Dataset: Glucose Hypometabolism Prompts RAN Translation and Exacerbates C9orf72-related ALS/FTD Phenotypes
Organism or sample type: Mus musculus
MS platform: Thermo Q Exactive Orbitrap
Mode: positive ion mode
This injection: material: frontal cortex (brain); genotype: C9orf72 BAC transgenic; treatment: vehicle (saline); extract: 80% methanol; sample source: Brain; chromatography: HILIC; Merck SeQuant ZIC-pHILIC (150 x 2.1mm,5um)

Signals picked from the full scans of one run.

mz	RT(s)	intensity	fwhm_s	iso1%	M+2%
147.055	442	1.5e4	12	-	-
135.091	443	8.2e4	31	-	-
179.994	443	4.5e4	94	-	-
178.086	443	1.9e4	42	-	-
164.006	443	1.9e4	37	-	-
444.893	443	1.7e4	25	-	-
137.983	443	1.6e4	11	-	-
181.019	443	1.4e4	15	-	-
100.039	444	3.2e4	78	-	-
86.023	444	2.1e4	61	-	-
316.222	444	1.8e4	8	-	-
164.070	444	1.5e4	28	-	-
242.230	444	1.4e4	12	-	-
199.144	444	1.4e4	15	-	-
216.078	446	4.2e4	33	-	-
194.102	446	2.6e4	51	-	-
211.126	446	1.8e4	44	-	-
173.164	446	1.5e4	44	-	-
90.091	447	2.1e5	19	-	-
164.106	447	1.5e5	20	-	-
258.108	448	9.4e4	17	-	-
126.066	448	6.0e4	32	-	-
365.127	448	4.1e4	13	-	-
246.095	448	2.7e4	16	-	-
348.076	448	2.5e4	12	-	-
222.096	448	2.2e4	12	-	-
142.063	448	1.6e4	5	-	-
194.153	448	1.5e4	16	-	-
249.060	449	4.3e4	15	-	-
144.080	449	2.4e4	23	-	-
302.145	451	2.2e5	12	11	-
282.048	451	2.9e4	13	-	-
136.087	451	2.8e4	43	-	-
487.177	452	1.4e5	9	21	-
270.147	452	1.0e5	42	-	-
158.081	452	8.0e4	15	-	-
146.060	452	3.7e4	19	-	-
357.150	452	1.8e4	9	-	-
175.107	452	1.6e4	31	-	-
367.142	453	9.8e4	13	16	-
